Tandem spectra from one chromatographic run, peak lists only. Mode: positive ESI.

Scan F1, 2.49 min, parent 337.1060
337.104 999
207.070 138
294.923 101
245.012 76
175.045 72
222.079 68
143.087 66
290.072 66
145.027 62
145.002 56
212.068 56
261.033 56
304.084 56
293.079 54

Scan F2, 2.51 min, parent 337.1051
337.107 999
177.062 94
207.067 92
284.267 60
321.089 59
314.934 55
99.043 52
209.030 47
230.998 47
249.093 47
291.099 47
316.096 45
327.073 42
229.090 40

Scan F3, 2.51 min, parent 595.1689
595.165 999
343.083 555
463.125 413
445.110 411
313.073 322
337.106 283
207.065 277
427.113 138
353.109 136
367.077 128
363.982 126
475.136 124
314.081 112
368.083 106

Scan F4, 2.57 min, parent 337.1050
337.106 999
207.066 145
305.092 132
137.061 126
167.072 85
175.043 85
328.078 83
163.150 78
273.077 74
294.917 70
155.078 69
312.928 69
326.107 65
177.041 61

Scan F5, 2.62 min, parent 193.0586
170.042 999
161.036 554
123.964 265
193.057 232
178.061 142
164.122 133
135.045 123
167.097 118
179.050 114
184.051 114
187.955 95

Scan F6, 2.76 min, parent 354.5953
343.087 999
334.082 547
303.084 283
325.084 263
153.017 254
177.055 217
237.032 130
195.021 113
140.988 102
344.087 81
316.056 77
129.055 68
219.017 65
124.993 63

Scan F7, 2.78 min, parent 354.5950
343.088 999
334.083 524
303.087 439
325.075 247
153.021 213
177.059 184
85.028 148
342.251 133
201.056 129
261.045 127
344.093 127
219.022 120
252.042 116
301.074 116

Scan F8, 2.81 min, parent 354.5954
343.087 999
334.085 582
325.076 367
303.091 233
201.054 205
153.018 180
337.112 177
177.053 143
137.062 140
164.989 128
318.071 128
333.807 128
203.021 125
331.045 125

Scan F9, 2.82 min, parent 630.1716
303.087 999
301.069 418
177.055 293
449.142 199
377.056 152
465.141 152
153.015 151
304.088 151
147.066 149
207.067 143
137.062 137
331.099 136
419.069 125
395.065 112

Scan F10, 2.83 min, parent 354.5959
301.071 999
334.083 395
349.058 315
343.074 306
302.073 293
333.076 280
353.087 240
215.027 222
339.072 218
309.065 204
237.025 182
249.113 173
331.040 164
347.071 151

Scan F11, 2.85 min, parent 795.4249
795.429 999
398.178 100
137.059 82
284.134 64
256.146 59
793.309 43
369.124 42
175.039 40
250.113 39
301.132 37
381.239 37
373.128 36
463.124 35
470.083 34

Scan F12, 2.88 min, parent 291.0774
222.029 999
204.021 655
251.069 461
186.015 228
265.085 188
194.063 143
158.016 140
279.066 119
161.081 117
248.049 109
142.020 106
205.061 106
252.069 103
158.995 98

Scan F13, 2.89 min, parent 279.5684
222.031 999
234.065 614
204.013 500
267.009 427
267.064 385
219.011 354
158.978 343
236.977 343
267.100 323
199.146 302
201.009 302
177.015 291
270.097 291
215.056 281

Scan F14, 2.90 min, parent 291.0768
251.069 999
222.025 741
269.079 525
275.073 417
204.020 305
278.090 258
186.036 244
229.091 225
175.042 206
207.061 206
266.747 192
265.091 188
185.984 178
213.078 164

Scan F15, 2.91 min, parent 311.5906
222.030 999
204.018 552
293.079 324
251.069 232
307.100 206
158.010 175
260.934 175
265.313 158
289.092 149
85.017 145
256.060 145
266.067 145
222.068 140
252.080 140

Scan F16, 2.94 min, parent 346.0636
346.065 999
243.174 656
332.052 511
333.073 425
81.031 411
324.068 330
125.055 285
290.039 253
110.973 226
277.068 212
335.111 212
244.200 194
303.038 190
201.010 181

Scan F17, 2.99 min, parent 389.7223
389.722 999
207.065 108
340.209 96
375.718 89
229.088 83
376.227 73
349.139 59
381.216 48
130.067 43
294.099 43
352.209 43
325.112 41
354.699 40
237.058 39

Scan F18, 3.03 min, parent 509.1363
281.080 999
509.134 712
207.066 671
175.039 479
299.087 476
251.062 350
494.186 334
377.060 211
370.118 186
208.076 181
344.025 172
359.051 148
267.099 134
269.022 129

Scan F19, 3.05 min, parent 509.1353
281.080 999
494.178 860
509.133 575
177.053 572
299.085 530
251.068 501
207.065 368
175.041 300
377.053 224
252.080 197
322.103 159
269.082 156
369.115 153
281.049 147

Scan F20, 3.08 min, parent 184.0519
159.973 999
133.979 947
170.044 464
161.038 398
172.971 359
155.087 353
113.964 320
141.039 268
141.959 261
169.051 248
181.062 229
173.052 215
142.047 209
142.985 209

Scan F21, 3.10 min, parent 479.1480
251.069 999
269.081 277
252.074 146
465.103 107
179.065 104
229.090 101
434.404 72
303.059 70
373.127 69
477.133 67
211.169 65
371.110 65
185.050 59
147.045 57

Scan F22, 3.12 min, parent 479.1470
251.068 999
269.076 282
477.172 197
303.079 103
270.056 99
229.087 93
373.124 89
207.063 87
252.071 85
270.077 85
466.040 85
362.898 81
223.071 79
161.066 75

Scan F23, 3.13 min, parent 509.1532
281.079 999
251.069 989
299.084 485
301.088 320
333.081 286
207.063 276
300.089 238
348.114 223
331.371 213
265.082 204
282.078 194
294.066 194
360.972 184
376.116 184

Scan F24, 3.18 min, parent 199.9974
199.997 999
176.015 356
194.988 295
176.985 211
194.171 183
175.969 169
176.042 160
155.017 150
171.079 150
155.113 145
185.046 141
197.039 141
186.045 131
198.076 127

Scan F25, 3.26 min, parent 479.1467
251.069 999
318.096 493
269.081 449
252.072 359
177.054 206
147.046 150
177.161 147
214.050 132
449.660 129
349.058 126
270.081 123
181.086 117
355.089 117
413.055 114

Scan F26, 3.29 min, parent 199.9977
176.979 999
199.998 658
176.015 261
159.031 211
194.050 143
156.961 135
167.034 131
175.969 122
193.969 114
120.981 105
158.969 105
195.049 101
134.985 97
148.026 97

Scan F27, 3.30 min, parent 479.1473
251.068 999
269.076 261
393.109 120
251.024 114
175.041 96
275.087 92
303.059 83
303.138 74
462.158 64
402.147 63
270.098 61
433.065 61
455.107 61
233.088 59

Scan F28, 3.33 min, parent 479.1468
251.071 999
269.078 222
252.065 159
292.097 80
207.063 77
414.900 77
327.146 73
205.049 70
477.268 67
439.524 62
175.035 61
254.102 56
250.994 55
447.150 55

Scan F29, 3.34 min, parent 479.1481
251.068 999
269.077 368
252.075 321
474.206 108
167.070 106
294.909 94
263.047 87
318.104 87
175.033 77
155.080 70
213.129 70
425.022 68
206.046 66
328.860 66

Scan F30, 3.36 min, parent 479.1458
251.071 999
269.078 423
252.071 114
318.098 97
207.067 82
392.861 81
262.095 77
292.098 65
465.506 64
395.043 59
133.023 55
103.041 54
152.076 52
186.064 52

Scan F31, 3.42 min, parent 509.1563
281.078 999
251.068 495
177.055 378
282.084 186
299.090 144
265.082 128
507.166 108
251.035 105
367.095 99
191.057 94
203.072 94
337.054 92
292.906 89
497.136 87

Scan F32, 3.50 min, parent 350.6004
315.083 999
272.065 600
281.069 417
325.106 349
337.110 294
305.080 285
165.071 230
201.062 230
221.030 208
330.084 205
98.977 187
158.992 178
245.072 172
219.015 165

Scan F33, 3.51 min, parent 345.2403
345.236 999
243.175 795
125.057 432
81.030 393
312.061 393
329.201 265
268.946 257
229.083 250
256.942 250
213.061 242
144.073 235
333.901 227
132.054 220
242.162 220

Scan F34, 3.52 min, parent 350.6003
315.081 999
272.070 442
325.114 244
265.090 241
263.061 235
143.002 189
158.996 180
259.088 177
331.100 174
349.041 161
330.079 149
231.081 146
237.029 143
323.061 143

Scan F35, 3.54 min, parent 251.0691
251.070 999
123.045 332
234.943 228
137.061 185
199.934 150
198.912 120
179.068 107
164.080 98
230.004 91
207.062 88
165.049 85
206.094 81
223.935 81
197.076 78

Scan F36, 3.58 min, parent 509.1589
281.080 999
177.053 860
377.658 513
506.166 380
251.067 332
299.084 332
269.079 293
282.081 284
507.219 250
506.679 235
267.098 190
378.663 190
458.650 151
354.137 145

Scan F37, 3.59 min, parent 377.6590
377.660 999
368.654 124
354.654 109
362.655 46
355.138 39
350.655 36
369.151 36
345.654 34
310.109 32
325.137 25
363.168 24
355.089 23
370.668 22
224.173 21

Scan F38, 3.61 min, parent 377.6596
377.659 999
354.652 260
368.654 175
355.154 146
369.146 103
190.134 95
292.129 80
309.129 70
301.145 66
280.156 64
363.111 63
268.090 61
230.082 59
184.087 56

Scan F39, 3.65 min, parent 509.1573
281.081 999
251.067 414
299.091 365
265.093 272
269.077 259
322.110 148
282.078 142
181.051 124
252.070 122
151.022 104
384.998 101
139.954 98
151.073 98
340.746 96

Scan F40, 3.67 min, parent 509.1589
281.076 999
251.074 431
299.089 339
280.129 221
397.141 173
322.103 166
451.917 155
265.082 147
253.093 140
404.143 133
149.056 118
447.144 118
454.385 118
178.978 111

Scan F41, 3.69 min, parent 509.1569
281.078 999
299.093 426
251.066 406
506.157 288
269.078 230
282.087 156
265.083 141
238.030 124
449.145 121
381.074 119
147.118 91
256.023 91
380.130 88
507.231 88

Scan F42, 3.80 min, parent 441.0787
441.074 999
298.078 227
330.057 176
330.106 176
213.149 157
331.788 148
362.738 148
303.069 143
145.019 139
337.142 134
381.144 134
176.024 130
338.108 130
329.036 125

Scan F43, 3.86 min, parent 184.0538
159.970 999
170.041 493
142.984 420
133.977 380
174.987 346
161.057 293
160.972 280
142.959 246
159.043 220
115.982 213
141.956 213
127.074 200
143.984 193
118.945 173

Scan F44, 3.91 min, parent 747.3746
383.679 999
747.372 443
384.177 385
732.373 283
722.385 248
720.371 185
723.396 149
733.372 112
368.669 102
384.674 102
375.174 83
179.071 65
133.095 64
374.672 61

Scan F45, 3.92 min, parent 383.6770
383.677 999
374.671 50
376.682 30
369.680 30
368.676 22
361.672 19
375.174 18
370.174 17
313.135 13
377.685 13
381.083 12
207.072 11
213.063 11
256.094 10

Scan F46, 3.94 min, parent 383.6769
383.676 999
374.671 181
313.142 89
314.151 79
125.062 57
301.110 54
266.072 53
205.054 49
380.106 46
290.081 44
291.091 42
370.185 42
201.056 40
151.127 39

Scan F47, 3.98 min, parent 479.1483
251.071 999
269.078 242
252.072 147
379.894 105
377.697 95
361.195 88
351.078 78
476.225 74
219.080 69
266.055 69
371.107 69
389.386 67
294.950 65
395.129 65

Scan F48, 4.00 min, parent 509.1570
281.080 999
299.089 457
251.070 338
265.082 177
269.077 134
229.092 123
393.112 123
177.057 119
427.128 119
270.085 92
337.107 87
507.176 87
448.807 83
266.099 81

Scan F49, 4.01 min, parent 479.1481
251.070 999
269.077 478
252.077 284
229.088 164
275.074 155
476.131 144
432.284 105
257.069 103
356.112 100
252.047 97
313.831 97
379.911 97
456.140 94
213.164 88

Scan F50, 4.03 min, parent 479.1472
251.071 999
269.079 426
252.071 249
321.062 118
348.130 81
436.499 81
229.082 63
257.070 63
328.159 63
329.035 63
354.388 63
350.058 61
404.852 61
458.087 57

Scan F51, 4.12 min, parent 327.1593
327.162 999
285.114 282
271.100 258
241.054 244
239.069 224
255.068 118
297.109 106
315.111 106
267.095 89
225.055 80
273.051 72
281.054 72
101.003 68
211.003 68

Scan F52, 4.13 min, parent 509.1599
281.080 999
251.067 458
269.077 270
282.083 231
299.094 199
388.899 138
444.025 95
229.086 93
265.086 91
495.837 88
165.060 84
279.089 82
370.869 72
493.881 72

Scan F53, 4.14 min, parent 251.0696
251.071 999
229.994 87
202.101 81
239.091 77
198.960 75
238.037 75
203.046 69
241.040 55
234.007 51
235.003 49
167.992 47
216.944 47
217.203 41
229.071 41

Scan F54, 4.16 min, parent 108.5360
96.006 999
87.003 745
86.007 660
107.020 491
86.864 423

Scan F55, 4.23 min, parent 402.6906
402.692 999
130.065 121
339.163 55
388.696 35
338.162 33
170.064 28
394.703 28
284.131 26
380.684 19
339.662 19
202.096 18
275.134 17
393.692 16
391.831 15

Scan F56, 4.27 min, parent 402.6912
402.690 999
130.063 110
353.168 56
170.062 29
381.034 29
268.782 26
388.693 26
302.990 25
131.072 21
228.063 21
337.157 19
296.986 19
382.165 19
394.200 19

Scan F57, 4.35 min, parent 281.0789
281.082 999
242.953 129
187.127 112
269.925 112
132.929 104
205.072 104
264.944 100
279.125 91
238.874 87
240.044 87
262.959 87
233.082 83
209.191 75
264.235 70

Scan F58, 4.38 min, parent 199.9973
199.997 999
176.980 203
194.992 161
157.999 155
185.046 144
160.020 134
187.068 127
157.057 124
121.102 120
196.099 117
154.047 113
195.046 110
148.051 103
162.935 96

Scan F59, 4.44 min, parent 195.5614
170.043 999
179.046 699
161.036 491
173.047 367
182.051 279
193.057 256
174.972 221
149.095 168
152.038 164
161.012 164
175.052 164
184.054 159
155.081 155
116.969 150

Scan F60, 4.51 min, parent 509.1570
281.080 999
251.070 336
299.088 336
269.056 114
300.092 88
281.180 80
456.827 80
388.901 71
269.082 70
282.075 68
310.920 68
433.818 68
477.147 68
334.942 61

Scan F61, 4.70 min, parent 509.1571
281.079 999
251.070 409
299.091 335
450.231 127
265.080 103
282.079 103
477.665 100
421.200 91
300.093 88
432.995 81
170.055 78
214.068 78
251.027 78
376.376 78

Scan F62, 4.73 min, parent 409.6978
409.698 999
130.065 79
360.183 32
367.190 16
339.166 14
395.699 14
374.184 13
331.669 12
360.677 10
388.889 10
345.173 8
387.682 8
396.205 8
283.148 7

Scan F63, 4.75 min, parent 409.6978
409.699 999
130.065 55
374.209 50
388.891 48
370.882 36
243.086 31
378.119 28
406.905 27
368.898 25
387.849 25
349.149 24
389.881 24
396.710 23
83.049 22

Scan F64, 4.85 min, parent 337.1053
337.101 999
282.098 362
314.056 177
308.907 174
294.111 156
289.157 139
183.051 119
329.665 119
229.099 113
252.112 113
315.114 113
282.048 110
276.918 104
291.107 104

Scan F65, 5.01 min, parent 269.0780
257.060 999
214.043 314
241.936 264
186.052 248
198.005 206
267.232 206
172.072 198
158.925 190
198.936 190
250.953 190
229.289 173
224.995 157
201.084 149
204.061 149

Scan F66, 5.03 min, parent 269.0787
198.958 999
257.062 940
212.074 627
244.961 529
264.963 490
240.939 470
189.051 450
247.223 431
170.956 411
233.112 411
237.918 392
229.081 255
167.087 235
217.791 235

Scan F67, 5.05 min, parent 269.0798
257.066 999
229.084 666
253.858 666
222.009 574
245.046 518
158.024 481
224.943 481
121.066 426
127.076 426
153.069 426
155.086 426
249.108 426
223.020 389
195.146 370

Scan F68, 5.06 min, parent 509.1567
281.079 999
282.083 279
251.071 214
299.093 168
269.039 155
281.163 105
269.074 102
466.991 102
464.846 99
399.381 96
281.029 93
406.830 93
300.094 90
482.189 90

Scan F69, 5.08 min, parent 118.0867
118.088 999
100.112 122
99.003 78

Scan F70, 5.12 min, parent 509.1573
281.079 999
299.090 307
251.070 269
282.084 195
265.082 75
303.055 66
259.097 64
283.019 64
280.137 63
321.915 63
332.893 63
450.981 63
452.933 61
266.093 59

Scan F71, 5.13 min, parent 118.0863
118.086 999
96.998 74

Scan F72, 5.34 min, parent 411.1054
411.100 999
388.897 311
370.873 247
229.082 197
386.897 136
368.892 122
136.006 115
359.871 115
372.874 107
356.953 104
374.083 104
406.894 104
247.111 100
360.365 100

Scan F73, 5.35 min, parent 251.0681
251.071 999
229.086 117
232.930 85
228.064 77
208.948 51
177.040 49
95.084 45
191.089 45
193.088 42
179.003 40
171.083 38
218.128 38
192.053 36
248.939 36

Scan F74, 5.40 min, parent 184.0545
170.042 999
179.050 739
161.031 191
182.051 167
184.052 159
142.984 133
159.969 115
170.218 92
172.969 92
142.047 90
85.099 84
169.036 78
170.166 78
133.981 75

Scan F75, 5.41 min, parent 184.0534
170.043 999
182.055 819
159.968 491
179.047 415
161.037 355
184.054 235
131.973 224
181.062 218
135.987 213
143.024 207
126.965 202
115.981 197
156.099 180
161.998 169

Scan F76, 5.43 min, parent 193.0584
170.042 999
161.037 504
179.047 339
193.057 215
143.028 184
135.046 143
184.038 112
179.867 109
115.054 103
147.044 103
152.966 96
152.032 93
163.108 93
188.041 87

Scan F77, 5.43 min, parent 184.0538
170.043 999
161.037 832
152.034 695
179.042 458
124.037 255
174.988 211
155.060 202
178.049 202
124.019 172
159.976 154
164.039 145
181.056 141
147.039 136
141.900 123

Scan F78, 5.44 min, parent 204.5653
193.059 999
185.054 854
160.016 644
187.063 588
109.103 555
147.118 544
179.043 544
183.038 477
175.150 455
82.092 388
172.031 388
158.975 377
133.104 355
161.040 355

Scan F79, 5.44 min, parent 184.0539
170.044 999
161.036 957
179.048 490
173.049 216
159.966 128
97.969 125
170.214 105
184.057 81
124.035 79
182.050 77
155.088 72
162.032 72
155.061 65
160.049 65

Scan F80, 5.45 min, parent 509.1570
281.079 999
299.091 169
251.071 167
269.079 132
252.073 89
282.083 83
476.143 70
229.088 52
265.085 45
275.069 42
406.908 41
300.094 35
388.886 34
266.076 33

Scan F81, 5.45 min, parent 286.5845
266.071 999
275.078 833
257.065 492
229.086 228
185.060 149
213.054 113
266.028 100
277.794 94
180.048 66
187.064 62
133.022 60
226.929 60
267.042 60
272.031 60

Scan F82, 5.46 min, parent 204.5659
192.041 999
172.026 402
173.038 275
191.056 232
159.109 218
161.035 208
147.121 204
93.080 175
160.021 170
179.044 166
190.125 166
202.055 156
181.033 137
135.002 133

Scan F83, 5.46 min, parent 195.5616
170.043 999
193.059 756
161.038 711
179.050 595
182.050 301
152.033 241
173.048 189
174.971 174
184.053 132
155.082 90
133.044 88
191.060 72
156.043 64
142.048 62

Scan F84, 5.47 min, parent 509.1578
281.080 999
251.068 375
299.091 294
282.081 169
269.082 134
300.095 89
252.073 74
322.114 55
371.114 50
303.056 48
353.867 46
266.080 45
301.097 44
477.145 44

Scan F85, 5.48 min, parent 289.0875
275.079 999
266.070 831
229.089 349
251.068 336
257.064 177
269.080 130
275.046 130
187.042 102
179.042 99
248.062 80
211.072 78
266.785 78
159.045 76
261.040 75

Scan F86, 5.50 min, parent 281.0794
281.082 999
239.135 190
194.945 135
258.089 135
214.072 131
214.958 128
211.961 100
267.086 97
115.076 83
229.088 83
235.174 83
209.064 80
270.929 80
279.154 80

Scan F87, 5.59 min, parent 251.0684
251.072 999
226.949 142
164.068 129
219.935 129
212.069 124
219.043 124
237.931 120
246.969 120
208.940 111
247.058 111
238.070 107
209.954 102
232.048 102
245.013 102

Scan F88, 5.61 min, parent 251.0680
251.068 999
206.993 146
227.056 138
153.051 119
152.955 104
152.003 100
133.970 96
235.941 92
190.023 88
213.044 88
241.050 81
245.952 81
194.978 77
235.004 77

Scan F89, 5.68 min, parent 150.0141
150.013 999
146.035 160
128.020 152
105.043 148
122.017 139
116.932 93
131.991 89
134.095 80
134.906 76

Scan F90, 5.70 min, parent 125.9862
84.959 999
120.984 190
102.021 105
84.979 92
84.045 82
85.964 71
86.966 54

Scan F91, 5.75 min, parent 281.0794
281.082 999
270.919 89
193.953 68
262.045 62
140.010 60
236.179 58
278.090 58
231.066 50
211.968 46
252.945 44
277.049 44
175.027 42
170.997 40
177.128 40

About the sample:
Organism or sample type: Citrus sinensis
MS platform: maXis 4G
Preparation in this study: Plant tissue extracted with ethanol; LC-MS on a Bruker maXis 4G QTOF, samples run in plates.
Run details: material: Budwood; strain: Parson Brown; hlb disease rating: 2; health: Survivor; genotype: rootstock: Sour Orange
Data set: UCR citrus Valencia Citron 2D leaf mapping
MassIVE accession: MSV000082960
